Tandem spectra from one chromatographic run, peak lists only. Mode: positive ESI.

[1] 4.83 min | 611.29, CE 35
high, above 30% of base peak: 449.25,448.27,398.29,397.26. mid, 5-30%: 593.28,579.31,578.27,450.18,437.20,436.15,399.37,369.30,368.22,366.21,236.17,196.12,195.11. low, below 5%: 592.30,438.27,365.24,237.19.

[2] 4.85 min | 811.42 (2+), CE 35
high, above 30% of base peak: 736.59,680.12. mid, 5-30%: 1222.61,1221.57,1165.60,1164.62,1065.48,801.67,794.04,793.19,788.16,737.48,727.93,723.09,722.41,680.96,666.11. low, below 5%: 1166.59,1066.50,994.44,789.12.

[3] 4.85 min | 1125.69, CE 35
high, above 30% of base peak: 1067.65,1066.67. mid, 5-30%: 1107.70,1106.62,1065.84,996.64,995.61. low, below 5%: 1097.66,1096.59,1039.66.

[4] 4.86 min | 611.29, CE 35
high, above 30% of base peak: 450.21,449.24,448.21,398.26,397.30. mid, 5-30%: 579.35,578.27,437.21,436.28,399.29,369.17,368.24,367.25,366.23,236.21,196.21,195.13. low, below 5%: 593.22,438.19,435.24,365.26,237.24.

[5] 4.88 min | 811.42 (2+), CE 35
high, above 30% of base peak: 736.62,680.15. mid, 5-30%: 1165.54,1164.55,1065.52,793.46,788.15,737.50,722.66,681.05,666.12. low, below 5%: 1222.63,1221.59,1066.53,994.47,801.69,794.17,727.71.

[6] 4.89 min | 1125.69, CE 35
high, above 30% of base peak: 1067.63,1066.63. mid, 5-30%: 1107.64,1106.63,996.60,995.70. low, below 5%: 1096.59,1039.75.

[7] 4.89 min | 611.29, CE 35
high, above 30% of base peak: 449.24,448.23,398.27,397.27. mid, 5-30%: 579.27,578.27,450.21,437.22,436.27,399.28,369.24,366.22,365.23,236.19,196.19,195.10. low, below 5%: 593.31,438.21,368.29,367.34,237.24.

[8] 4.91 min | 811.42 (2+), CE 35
high, above 30% of base peak: 736.66,680.12. mid, 5-30%: 1165.58,1164.57,1065.53,801.97,794.07,793.30,788.16,737.51,722.66,680.95,666.12. low, below 5%: 1222.60,1221.58,1166.58,1066.52,994.46,789.12,728.13.

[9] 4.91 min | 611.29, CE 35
high, above 30% of base peak: 449.25,448.25,398.33,397.30. mid, 5-30%: 593.31,579.40,578.33,450.21,437.21,436.18,399.38,369.30,368.23,366.26,195.26. low, below 5%: 592.46,438.29,381.39,367.34,365.35,236.21,196.18,192.26.

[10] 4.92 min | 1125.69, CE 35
high, above 30% of base peak: 1067.70,1066.80. mid, 5-30%: 1107.76,1106.59,1065.71,996.62. low, below 5%: 1097.74,1039.69,995.84.

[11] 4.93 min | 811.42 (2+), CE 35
high, above 30% of base peak: 736.62. mid, 5-30%: 1221.56,1165.62,1164.52,1065.49,793.22,788.57,787.87,737.50,722.66,680.56,679.89,666.05. low, below 5%: 1222.57,1166.60,1066.55,994.46,802.11,794.13,727.75,723.43.

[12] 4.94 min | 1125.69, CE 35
high, above 30% of base peak: 1067.64,1066.70. mid, 5-30%: 1107.77,1106.66,1065.93,996.62,995.63. low, below 5%: 1097.71,1096.69,1039.66.

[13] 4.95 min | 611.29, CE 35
high, above 30% of base peak: 450.23,449.21,448.22,399.32,398.22,397.25. mid, 5-30%: 579.27,578.32,438.26,437.22,436.28,369.20,368.16,367.27,366.20,365.25,236.20,196.08,195.10. low, below 5%: 593.28,577.65,237.20.

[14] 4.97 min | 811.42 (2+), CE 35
high, above 30% of base peak: 736.72,680.11. mid, 5-30%: 1222.58,1221.61,1165.50,1164.56,1065.49,793.19,789.09,788.20,737.52,722.65,680.92,666.12. low, below 5%: 1166.64,1066.45,994.40,802.07,794.57,793.87.

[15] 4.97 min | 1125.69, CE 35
high, above 30% of base peak: 1067.63,1066.59. mid, 5-30%: 1107.68,1106.66,996.60,995.51. low, below 5%: 1097.71,1039.75,1038.75.

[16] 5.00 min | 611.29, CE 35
high, above 30% of base peak: 578.25,450.28,449.25,448.24,398.29,397.27. mid, 5-30%: 593.21,579.35,437.21,436.19,399.30,369.22,368.28,367.26,366.20,365.20,236.12,196.05,195.03. low, below 5%: 438.35,237.20.

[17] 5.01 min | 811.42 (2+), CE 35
high, above 30% of base peak: 736.63,680.11. mid, 5-30%: 1221.57,1165.59,1164.55,1066.56,1065.52,801.73,794.08,793.19,788.55,787.81,737.47,722.66,681.02,666.12. low, below 5%: 1222.60,1166.63,994.39.

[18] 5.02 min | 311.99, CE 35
high, above 30% of base peak: 284.03,269.94,246.06. mid, 5-30%: 248.06,247.11,211.20,210.18,206.07,203.94,177.12. low, below 5%: 209.26.

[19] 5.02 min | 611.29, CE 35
high, above 30% of base peak: 578.28,449.23,448.24,398.27,397.26. mid, 5-30%: 579.29,450.26,437.21,436.21,399.28,369.24,368.27,366.24,365.25,236.14,196.14,195.14. low, below 5%: 593.24,237.15.

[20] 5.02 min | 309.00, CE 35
high, above 30% of base peak: 281.02,280.01,266.92,245.07,244.11. mid, 5-30%: 265.93,246.14,210.14,209.13,203.07,202.02,176.00,175.02. low, below 5%: 208.14,181.18.

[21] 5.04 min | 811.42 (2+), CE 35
high, above 30% of base peak: 736.65,680.49. mid, 5-30%: 1222.68,1221.63,1165.60,1164.59,1066.53,1065.46,793.66,788.29,737.47,722.65,679.85,666.09. low, below 5%: 801.73,788.97,728.55,727.76,723.54.

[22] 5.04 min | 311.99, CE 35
high, above 30% of base peak: 283.98,270.00,248.10,245.98. mid, 5-30%: 282.92,269.12,247.15,211.10,210.09,206.02,203.96,177.06. low, below 5%: 249.05,209.07.

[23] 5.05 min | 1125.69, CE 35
high, above 30% of base peak: 1067.63,1066.63. mid, 5-30%: 1107.68,1106.66,995.70. low, below 5%: 1096.68,1038.66,996.73.

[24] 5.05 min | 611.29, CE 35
high, above 30% of base peak: 449.22,448.24,398.28,397.30. mid, 5-30%: 579.27,578.25,450.18,437.22,436.25,399.28,369.25,368.25,366.29,365.27,236.25,196.22,195.14. low, below 5%: 593.27,592.35,237.23.

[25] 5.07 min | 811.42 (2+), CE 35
high, above 30% of base peak: 737.07,736.43,680.16. mid, 5-30%: 1222.67,1221.58,1166.63,1165.58,1164.60,1066.55,1065.36,994.46,801.70,794.46,793.49,789.02,788.21,737.98,727.73,723.50,722.72,680.99,666.22. low, below 5%: 995.46,667.03,308.24.

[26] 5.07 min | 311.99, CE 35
high, above 30% of base peak: 284.09,270.07,248.05,246.05. mid, 5-30%: 283.24,269.15,247.08,211.18,210.18,206.10,203.91,177.07. low, below 5%: 249.21,245.13,209.09,208.11,182.10,179.06.

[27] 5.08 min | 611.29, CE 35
high, above 30% of base peak: 578.29,449.21,448.23,398.24,397.24. mid, 5-30%: 593.23,579.36,450.20,437.22,436.28,399.34,369.24,368.24,366.30,365.28,236.16,196.18,195.15. low, below 5%: 367.26,237.23.

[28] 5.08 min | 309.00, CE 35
high, above 30% of base peak: 281.00,280.03,266.97,245.06,244.07. mid, 5-30%: 265.99,246.03,210.14,209.11,203.01,202.00,176.07,175.08. low, below 5%: 208.19,181.16.

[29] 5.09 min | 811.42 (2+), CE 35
high, above 30% of base peak: 736.77,680.35. mid, 5-30%: 1222.57,1166.68,1165.58,1164.53,1066.61,802.05,794.07,788.57,737.42,722.92,666.17. low, below 5%: 1065.48,793.24,787.80,728.49,723.71.

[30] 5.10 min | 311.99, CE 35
high, above 30% of base peak: 283.99,269.92,246.07. mid, 5-30%: 283.13,248.08,247.10,211.17,210.07,206.06,204.04,177.13. low, below 5%: 249.07,245.25,226.94,209.16,208.22.

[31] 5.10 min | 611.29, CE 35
high, above 30% of base peak: 578.32,449.27,448.26,398.29,397.27. mid, 5-30%: 593.23,579.37,450.29,437.20,436.21,399.27,369.25,368.28,366.25,365.26,236.19,196.15,195.07. low, below 5%: 592.32,435.23,367.25,237.26.

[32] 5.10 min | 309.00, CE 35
high, above 30% of base peak: 281.14,280.10,267.00,245.02,244.02. mid, 5-30%: 265.96,246.14,210.16,209.13,203.00,202.02,176.04,174.99. low, below 5%: 208.20,181.09.

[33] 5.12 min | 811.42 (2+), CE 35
high, above 30% of base peak: 736.65,680.11. mid, 5-30%: 1165.56,1164.56,1065.56,801.75,793.67,788.19,737.50,722.66,680.94,666.15. low, below 5%: 1222.64,1221.66,1166.53,1066.59,994.48,789.04,727.65.

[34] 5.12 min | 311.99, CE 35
high, above 30% of base peak: 284.04,269.95,248.05,246.11. mid, 5-30%: 283.20,269.28,249.12,247.10,211.13,210.04,206.11,204.02,177.07. low, below 5%: 245.26,241.96,209.24,179.09.

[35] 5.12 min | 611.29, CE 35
high, above 30% of base peak: 578.30,449.21,448.25,398.22,397.24. mid, 5-30%: 579.27,450.23,437.19,436.25,399.20,369.22,368.25,366.22,365.26,236.16,196.09,195.11. low, below 5%: 593.37,592.29,367.21,237.20.

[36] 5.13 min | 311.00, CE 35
high, above 30% of base peak: 282.97,269.03,247.09. mid, 5-30%: 281.93,268.02,248.12,246.22,245.09,244.18,210.10,205.08,204.01,203.10. low, below 5%: 241.03,209.20,202.00,178.09,177.16.

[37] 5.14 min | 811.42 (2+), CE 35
high, above 30% of base peak: 736.74,680.18. mid, 5-30%: 1222.56,1165.58,1164.52,1066.46,995.53,802.09,793.62,789.08,788.30,737.39,722.72,680.99,666.49. low, below 5%: 1221.58,1065.42,738.03,723.39.

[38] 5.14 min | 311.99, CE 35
high, above 30% of base peak: 284.04,269.97,246.08. mid, 5-30%: 283.33,248.12,247.07,211.12,210.07,206.13,203.92. low, below 5%: 249.02,242.02,209.10,179.11,177.14.

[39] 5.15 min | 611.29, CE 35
high, above 30% of base peak: 578.32,449.28,448.28,398.29,397.28. mid, 5-30%: 593.26,579.27,450.24,437.22,436.29,399.29,369.25,368.25,366.25,365.28,236.23,196.14,195.09. low, below 5%: 592.33,435.28,367.37,237.31.

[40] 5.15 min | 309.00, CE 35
high, above 30% of base peak: 281.12,280.03,267.06,245.05,244.05. mid, 5-30%: 265.95,246.10,210.07,209.07,203.01,201.97,175.08. low, below 5%: 208.06,181.16,176.06.

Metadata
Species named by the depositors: Brassica oleracea var. capitata
MS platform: LTQ-FT (Thermo Fisher Scientific)
Sample: cultivar: Satsukiou; tissue: leaf; organism: Brassica oleracea var. capitata
Title: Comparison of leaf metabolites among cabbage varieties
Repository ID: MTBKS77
